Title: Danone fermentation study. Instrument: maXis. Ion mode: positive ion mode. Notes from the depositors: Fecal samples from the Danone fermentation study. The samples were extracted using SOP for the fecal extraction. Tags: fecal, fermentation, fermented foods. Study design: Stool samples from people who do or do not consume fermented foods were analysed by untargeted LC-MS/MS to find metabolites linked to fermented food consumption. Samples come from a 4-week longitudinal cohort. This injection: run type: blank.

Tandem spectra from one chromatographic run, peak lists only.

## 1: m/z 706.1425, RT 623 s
158.9635	36
200.1232	5
204.9200	5
226.9505	66
227.9616	6
294.9396	8
298.9719	4
362.9264	25
365.1381	7
373.2416	4
430.9125	71
431.9081	5
434.9459	5
498.9069	14
499.9331	5
515.3221	5
566.8862	9
583.4022	6
687.1470	7
703.7426	4
703.8267	8
704.1606	5
704.4761	17
706.1458	100

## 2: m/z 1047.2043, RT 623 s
90.9786	6
158.9649	5
179.0346	4
203.1339	4
226.9519	42
252.8757	4
265.9639	4
267.0864	4
294.9373	4
341.1866	4
357.1768	4
362.9359	8
363.9315	5
367.0398	4
404.9145	4
422.9737	4
430.9125	12
465.2275	4
498.8825	4
544.3507	4
566.8911	5
634.8812	5
640.9857	4
666.8134	5
702.8598	4
744.8839	4
771.8490	5
798.5338	4
906.8184	6
934.7536	4
992.1074	4
1018.2043	9
1019.6937	5
1030.7218	4
1044.7157	4
1047.2111	100

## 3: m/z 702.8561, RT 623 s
90.9750	5
137.1075	5
158.9657	27
216.9184	5
226.9516	100
227.9553	3
302.2150	4
341.1600	3
345.2467	4
362.9205	21
364.9302	4
371.1167	4
430.9123	43
431.9072	10
498.9045	18
564.3563	4
566.8948	9
594.8088	4
633.0232	4
695.0353	4
698.9578	13
699.4620	13
699.6583	5
700.4877	11

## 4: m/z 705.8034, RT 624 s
87.0461	7
90.9777	7
99.0823	4
158.9644	13
184.8877	3
226.9500	65
227.9462	4
255.1583	4
294.9355	7
311.3046	3
362.9230	21
430.9126	40
497.9039	3
498.8982	11
566.8977	7
686.1032	3
686.4528	4
686.7917	9
703.8344	4
704.0146	3
704.1651	5
705.8055	100

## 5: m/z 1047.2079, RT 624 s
158.9639	9
200.9505	6
203.0732	3
226.8982	3
226.9504	39
232.0116	3
243.9416	6
268.9595	3
282.8921	3
298.9744	6
353.0569	4
362.9292	12
364.9478	3
372.2708	3
374.9253	4
409.0027	3
430.9098	15
434.9377	4
437.1902	3
465.2179	3
487.3020	3
623.1165	3
703.8748	3
770.8628	7
905.7843	3
906.8525	4
913.6877	3
991.4441	3
1001.6943	3
1018.1757	5
1023.7042	4
1024.1958	3
1043.1323	4
1043.7056	4
1044.9207	3
1047.2090	100

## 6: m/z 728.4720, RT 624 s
158.9654	6
161.0207	4
184.8916	3
215.1473	2
216.9192	2
226.9516	8
320.8698	3
365.1387	2
420.8938	4
422.8965	3
430.9185	3
685.3196	3
685.3637	2
685.4402	100
686.3148	3
686.4406	57
687.4447	13
705.4702	12
705.8026	10
706.1436	11
706.4833	7
706.8124	7
707.3214	2
724.8060	3
725.0856	2
725.1395	3
725.5048	7
725.8289	4
726.8278	2

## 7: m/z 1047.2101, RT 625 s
158.9642	4
167.0142	3
226.9518	38
298.9637	5
320.8554	3
336.1133	3
352.9001	6
353.0587	3
362.9250	9
363.9313	4
388.0707	3
430.9166	5
498.9015	4
503.1594	4
515.9092	4
532.9749	4
567.9288	3
625.3773	3
689.4342	3
702.8635	3
770.8707	4
787.8203	4
838.8373	5
839.4880	4
851.4250	3
868.8666	3
931.3016	3
943.1553	3
1017.6744	9
1023.7064	7
1024.2037	10
1024.6987	9
1025.1897	5
1044.2512	4
1044.7050	6
1047.2102	100

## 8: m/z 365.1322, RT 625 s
79.0027	2
90.9767	28
129.9954	1
158.9631	38
161.0177	1
162.0442	1
163.0016	2
168.2164	2
171.1753	2
184.8856	1
226.9507	35
227.9546	4
228.9621	2
243.0700	1
252.8674	1
295.1494	1
296.2893	1
299.9731	1
308.1398	1
319.9293	1
363.2486	4
365.1364	100

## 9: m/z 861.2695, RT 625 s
158.9685	9
184.9035	4
200.9513	5
218.9256	5
226.9095	4
226.9498	27
258.9668	3
403.2792	4
430.9180	4
447.8979	3
459.1914	4
512.3135	4
556.8547	4
592.8597	3
727.2381	4
727.8268	4
807.0538	3
839.6032	3
840.6088	3
841.5977	3
850.7200	4
854.8472	3
857.6045	3
858.5919	6
859.5416	5
859.6193	4
861.2648	100

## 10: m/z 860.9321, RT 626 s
90.9756	11
163.0031	6
216.9233	9
226.9532	16
227.9576	5
228.7738	6
283.9779	6
352.8857	6
362.9452	6
365.1477	6
369.2012	6
430.9127	19
554.8890	6
556.8557	8
617.5793	5
634.8630	5
748.5173	6
750.1736	6
756.7289	7
768.2493	6
796.5661	6
802.2089	6
802.4883	5
814.9908	5
823.7953	6
847.4021	6
849.7759	6
857.2297	6
857.5494	6
857.8978	6
858.1545	7
858.4970	6
858.5737	22
859.0425	6
859.2016	12
860.9272	100

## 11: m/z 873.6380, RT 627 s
158.9656	8
226.9504	22
230.9843	2
294.9393	3
337.1018	5
362.9241	7
430.9115	13
498.9078	4
508.8906	2
559.3914	2
559.5183	100
560.5206	32
561.5276	9
566.8922	11
634.9018	2
702.8589	2
712.9780	2
763.8466	2
838.9570	2
844.0486	2
870.1170	3
870.6091	2

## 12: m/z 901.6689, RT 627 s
90.9758	12
117.0880	4
158.9661	11
190.9645	4
200.9536	8
223.0927	3
226.9519	39
242.2828	3
294.9375	4
313.1932	4
362.9291	18
365.1425	9
430.9163	15
456.8450	3
498.9005	5
558.3898	4
559.5201	100
560.5190	37
562.5355	3
566.8839	8
566.9836	3
607.4246	4
702.8517	4
770.8346	5
860.9492	8
866.1004	5
879.6012	7
880.0934	4
880.2685	5
899.2950	5
899.3691	4
899.6298	25
899.7111	5
899.7908	4
899.9576	22
900.0474	4

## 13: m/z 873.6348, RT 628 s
158.9605	4
226.9514	27
229.0874	2
294.9352	2
337.1078	5
362.9261	8
430.9098	7
498.9070	5
559.4399	4
559.5192	100
560.5242	40
561.5202	6
566.8885	5
702.8728	2
870.0974	2

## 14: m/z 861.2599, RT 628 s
200.9485	3
201.0715	4
226.9512	17
229.1389	3
254.9899	3
284.9619	3
362.9261	8
429.2805	3
430.9150	3
556.8573	6
559.5236	6
560.5205	5
699.4782	4
709.8263	3
744.1192	3
747.5513	3
812.5392	3
814.9033	4
821.5245	3
836.2037	3
840.9087	4
849.0765	3
852.3742	4
853.5855	3
857.5615	5
858.0895	7
858.1697	4
858.3995	6
858.5903	6
858.9081	4
858.9918	3
859.0742	5
859.2727	6
859.4785	3
859.6200	11
861.2606	100

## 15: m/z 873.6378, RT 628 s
158.9638	9
226.9507	22
298.9735	2
337.1043	5
362.9285	8
430.9134	6
431.9243	3
498.8842	3
559.4260	2
559.5189	100
560.4643	3
560.5222	39
561.5294	5
566.8858	3
587.5454	2
634.8799	4
702.8569	2
828.2214	2
844.0585	3
850.0771	3
850.5804	3
870.0878	2
870.3385	3

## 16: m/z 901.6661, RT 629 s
158.9647	9
226.9517	63
227.9577	5
362.9250	26
365.1412	3
412.1991	3
430.9160	11
498.9049	3
525.3567	3
559.4575	5
559.5181	100
560.5196	39
561.5169	4
566.8853	7
634.8638	8
702.8080	3
702.8815	5
753.0196	3
766.9136	3
770.8432	4
838.1055	3
860.9327	3
861.2846	3
861.9551	3
870.5913	5
873.6384	3
878.6053	3
879.9214	6
887.4156	3
897.5831	3
899.2735	7
899.6318	11
899.7969	3
899.8781	4
899.9765	13
900.0777	3

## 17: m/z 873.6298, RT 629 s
158.9667	5
226.9511	30
227.9607	3
294.9416	2
337.1057	5
338.1075	4
362.9282	10
420.8778	2
430.9119	9
431.9217	3
469.9250	4
498.9123	5
559.5190	100
560.4583	2
560.5187	34
561.5161	7
566.8885	10
634.8860	2
706.1509	3
845.0930	2
845.6478	2
869.7871	3
870.6153	2
870.9243	3
871.6174	2

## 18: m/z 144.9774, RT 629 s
121.9659	100
123.9663	3
131.9615	10
144.9810	26

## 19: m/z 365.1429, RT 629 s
90.8970	2
90.9770	88
91.1208	2
91.9783	3
135.0000	4
158.9642	58
159.9718	4
162.9991	15
193.0891	4
197.0839	4
207.0648	2
226.8816	3
226.9518	100
227.9547	3
232.0810	3
244.1000	3
252.8761	3
265.0779	3
294.9062	4
297.0714	2
298.9651	3
321.1724	2
327.1403	2
362.2308	3
363.1842	5
363.2476	14

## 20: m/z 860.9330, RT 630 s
158.9647	9
175.1300	4
201.0725	7
216.9247	7
226.9560	16
250.9593	4
294.9404	5
338.9930	3
362.8997	6
389.2773	4
447.9027	5
559.5236	5
719.5229	4
727.4611	4
749.9138	4
757.9250	4
791.2300	4
803.9294	4
822.5847	4
822.8979	4
829.7714	4
841.3393	5
846.5657	4
854.6188	3
857.6642	4
857.7199	4
858.1290	4
858.3743	4
858.5743	10
858.6934	5
859.0715	12
859.2941	6
860.9318	100

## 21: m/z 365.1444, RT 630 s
90.9762	90
158.9638	100
159.9676	3
160.9724	7
161.0187	2
162.9934	9
213.0149	2
226.9504	78
227.8546	5
227.9545	2
230.9849	4
231.0922	3
237.1003	4
243.0910	9
252.8709	2
289.1625	3
296.0116	2
299.1026	2
318.8576	4
319.1332	2
322.9791	2
331.9046	2
362.2435	4
363.1487	2
363.2183	6

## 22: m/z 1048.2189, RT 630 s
87.0436	5
91.9793	2
158.9676	7
162.9954	4
200.9522	3
226.8867	2
226.9502	15
255.1566	2
298.9703	2
299.1843	2
352.8947	3
356.9642	3
366.1153	2
373.0403	3
430.9114	4
437.8901	2
575.8685	2
641.1819	2
711.8705	2
756.4868	2
776.8560	2
810.8864	2
908.1207	3
924.6682	2
965.6601	3
970.2974	3
1017.7061	3
1018.6735	3
1023.7029	4
1024.1946	5
1026.3906	2
1045.1044	2
1045.8236	2
1046.5471	4
1046.7048	100
1048.2247	41

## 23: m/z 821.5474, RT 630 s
90.9765	15
158.9605	31
226.9494	71
227.9621	12
243.9399	29
342.2169	10
362.9178	19
430.9164	21
515.8948	11
539.8558	9
558.4084	9
559.5067	8
685.4384	10
696.1434	13
712.0778	10
729.4517	11
763.4927	9
785.5052	12
786.0128	14
786.5597	9
796.7509	8
802.8962	14
803.2258	19
803.5508	15
803.9219	13
804.5628	9
811.1882	12
817.0861	14
817.5816	9
818.5447	8
819.9099	8
819.9667	9
821.5479	100

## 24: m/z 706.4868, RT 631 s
87.0450	2
90.9763	6
99.0815	4
158.9632	10
175.1370	2
213.1118	2
226.9518	34
337.1073	3
362.9272	13
365.1301	7
404.9223	2
430.9162	25
431.9207	4
498.8846	3
703.7862	2
704.1528	4
704.4720	9
704.8242	3
704.9734	5
706.4816	100

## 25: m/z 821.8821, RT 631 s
158.1550	10
158.9623	29
191.0678	7
200.9546	6
216.9262	6
226.9507	85
227.9575	9
327.0381	6
359.2101	8
378.9107	7
386.9866	6
447.9054	13
472.9049	7
515.8937	9
516.9346	7
615.5660	9
685.4209	11
702.8921	7
770.8589	8
786.0300	19
787.5709	6
793.5846	6
800.6649	7
802.2139	9
803.2397	14
803.5485	9
803.9069	7
806.8970	7
818.9075	7
818.9870	9
821.8832	100

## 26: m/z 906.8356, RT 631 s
158.9621	18
163.0001	4
226.9519	100
242.2807	5
286.0496	3
294.9317	7
302.7014	5
362.9255	20
394.7483	4
430.9142	13
465.2144	4
498.9060	5
511.8582	3
559.5088	6
560.5129	6
561.5212	6
566.8959	11
605.9052	4
634.8708	12
635.8667	4
668.9195	4
680.8093	4
702.8662	18
705.0946	4
770.8499	7
772.8461	4
838.8318	4
845.3405	4
849.6103	4
872.5796	4
884.6040	5
891.6222	4
902.6021	16
903.0545	6
903.1095	11
903.6141	9

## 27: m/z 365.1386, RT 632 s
90.9764	16
158.9649	14
159.9693	1
162.9987	1
176.9765	1
226.8761	1
226.9520	31
227.9522	2
243.0988	1
298.9688	1
362.2111	1
363.1849	1
363.2441	3
365.1363	100

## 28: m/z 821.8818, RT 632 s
95.0897	9
158.9651	21
164.1386	10
215.1631	6
216.9305	6
226.9497	43
241.1066	9
256.9654	7
265.9570	14
296.9983	8
362.9252	13
430.9134	11
447.9003	7
472.9771	6
515.8921	11
566.8923	10
668.4262	6
678.7319	7
685.4391	10
706.1411	6
734.5000	8
768.7021	6
786.5500	12
794.6712	7
795.5544	7
798.1948	6
800.2054	9
802.8821	8
803.5507	11
818.5413	7
818.6038	9
819.8307	7
819.8867	11
819.9433	6
820.0933	7
821.8901	100

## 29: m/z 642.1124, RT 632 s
81.0369	5
90.9770	5
96.9299	6
158.9629	12
162.9996	5
167.0130	7
200.9548	8
202.9554	5
202.9770	4
223.1144	5
227.9530	4
238.1599	6
247.8259	8
271.9690	6
283.2600	9
290.0074	6
316.9768	5
339.1850	5
434.2224	5
434.8951	5
435.9623	5
436.9869	7
454.9587	8
456.9438	5
516.8652	6
524.0253	7
572.9526	5
575.8592	5
607.9062	7
617.4045	5
631.4143	5
638.4327	10
639.4112	9
639.5821	6
640.4133	100
642.1062	16

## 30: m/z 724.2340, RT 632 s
87.0463	4
135.0052	4
184.8877	4
200.9511	6
226.9501	30
233.1843	5
313.0241	4
315.1092	4
338.1066	4
362.9158	7
380.9066	6
404.9123	4
416.2646	5
420.8876	5
430.9214	5
432.9731	5
487.4869	4
497.2161	5
652.4985	4
652.9702	5
685.4356	100
686.4383	37
687.4440	8
704.5521	4
705.4752	12
705.8019	20
706.1597	15
706.4918	13
706.8309	4
720.8113	8
721.4174	9
721.4779	17
721.7265	4
722.1159	4
722.4023	4
722.5089	15

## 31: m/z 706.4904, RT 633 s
90.9779	2
91.9782	2
117.0906	3
158.9626	12
197.1131	2
226.8785	2
226.9501	48
227.9517	4
294.9398	4
298.9689	3
305.8767	3
313.1969	3
337.0990	3
362.9236	9
365.1334	4
430.9176	13
431.9368	3
432.8968	2
498.9064	5
566.9011	3
676.1377	2
680.8595	3
688.7462	2
699.0434	3
703.4618	3
704.0195	2
704.4516	3
704.8170	5
704.9763	8
706.4861	100

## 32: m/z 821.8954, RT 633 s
90.9769	6
158.9634	13
226.9512	25
298.9767	6
341.2016	6
430.9095	12
498.9007	10
515.8900	8
528.3363	6
574.9000	5
589.1599	7
606.7645	5
685.4284	11
686.4292	6
718.4828	6
747.4838	5
757.0076	5
785.7469	6
786.0131	9
793.7632	7
797.8636	6
801.7992	5
802.1969	8
802.9001	12
803.2238	10
803.8791	7
804.1600	6
805.9424	6
806.5436	7
812.5250	7
818.6194	5
819.2802	6
820.2556	6
821.8906	100

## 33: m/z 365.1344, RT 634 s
90.9768	29
129.9874	1
151.1031	1
158.9644	23
159.9655	1
162.9340	1
226.9508	30
227.9483	2
228.9508	1
229.9535	1
230.9832	1
296.9868	1
297.1471	1
363.2456	3
365.1372	100

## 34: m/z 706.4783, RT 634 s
90.9783	3
158.9642	10
162.9958	2
200.9559	3
216.9145	2
226.9512	43
228.9618	2
229.1391	2
292.1098	2
294.9365	3
298.9733	3
362.9242	6
365.1381	7
366.1483	2
371.2366	2
430.9122	17
498.8970	5
570.9195	3
633.4402	2
669.9288	3
684.4025	2
686.8018	4
697.6301	2
700.8907	2
704.3105	2
704.4669	5
704.8235	7
704.9362	4
704.9768	8
706.4851	100

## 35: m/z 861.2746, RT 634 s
90.9762	3
158.9626	4
184.8887	4
226.9508	14
250.1745	2
283.0552	3
314.0558	3
325.2230	2
337.1006	2
361.9146	3
362.9184	7
430.9077	3
454.9675	3
495.3824	4
496.3280	2
496.7144	3
549.4348	3
556.8571	2
647.7717	3
690.9346	3
735.4999	3
766.4607	2
769.7582	3
772.3196	3
817.5699	3
834.7676	3
841.2350	3
857.6691	3
858.0164	2
858.3818	3
858.5798	4
859.2730	7
859.5621	3
859.6171	4
861.2668	100

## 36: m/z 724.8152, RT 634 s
158.9634	9
182.8918	9
216.9246	7
226.9514	11
252.8122	6
298.9714	5
337.1022	10
401.7552	6
420.8929	7
590.1372	6
663.4626	6
685.4354	100
686.4423	38
687.4160	8
687.4449	13
703.4456	5
704.9767	13
705.4747	15
705.8021	15
706.1423	23
706.4725	11
706.8243	8
708.9789	6
721.5049	16
722.0212	7
722.4261	6
722.4892	13
723.1777	9
724.8103	36

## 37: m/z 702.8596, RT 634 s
87.0440	4
90.9770	7
158.9629	29
186.1317	4
216.9241	3
226.8465	3
226.9519	100
227.8181	3
227.9507	5
294.9372	6
362.9280	20
365.1335	4
430.9139	74
431.9174	9
498.9038	16
566.8822	16
609.7476	3
634.8786	4
690.7830	3
692.5882	3
693.1856	3
698.9525	13
699.2230	6
699.4755	14
699.9647	7
700.9950	4
701.1680	3

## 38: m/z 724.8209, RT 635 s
158.9625	13
168.9680	3
226.9512	17
252.8770	5
301.1675	3
320.8609	4
326.8740	4
352.8265	4
354.8952	3
362.9275	11
454.9718	4
490.8732	3
517.9333	4
524.8414	3
616.7734	4
651.8612	3
685.4361	100
686.4380	33
705.4582	8
705.8074	12
706.1461	8
706.4763	17
706.8176	14
707.1516	4
709.5093	4
710.0005	3
710.7239	4
721.4655	7
721.5217	10
722.4198	4
722.4586	7
722.5035	10
722.7278	6
724.8215	21

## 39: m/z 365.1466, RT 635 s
90.9765	78
91.9765	4
92.9796	3
98.0236	4
105.0359	4
108.9864	5
133.0679	4
158.9647	80
159.9660	3
162.9977	13
163.0737	3
176.9831	5
201.0472	3
207.2600	2
226.9498	100
227.9522	15
228.9632	7
230.9531	4
230.9882	6
231.7409	3
243.0980	7
284.2514	3
296.9412	3
319.2292	2
322.9740	2
362.2441	5
363.2446	15

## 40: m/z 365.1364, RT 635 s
90.9768	23
92.9785	1
158.9629	20
163.0017	1
176.9845	1
184.8921	1
226.9509	32
230.9864	1
231.0654	1
231.1035	1
298.9916	1
363.1671	1
363.2436	1
365.1359	100
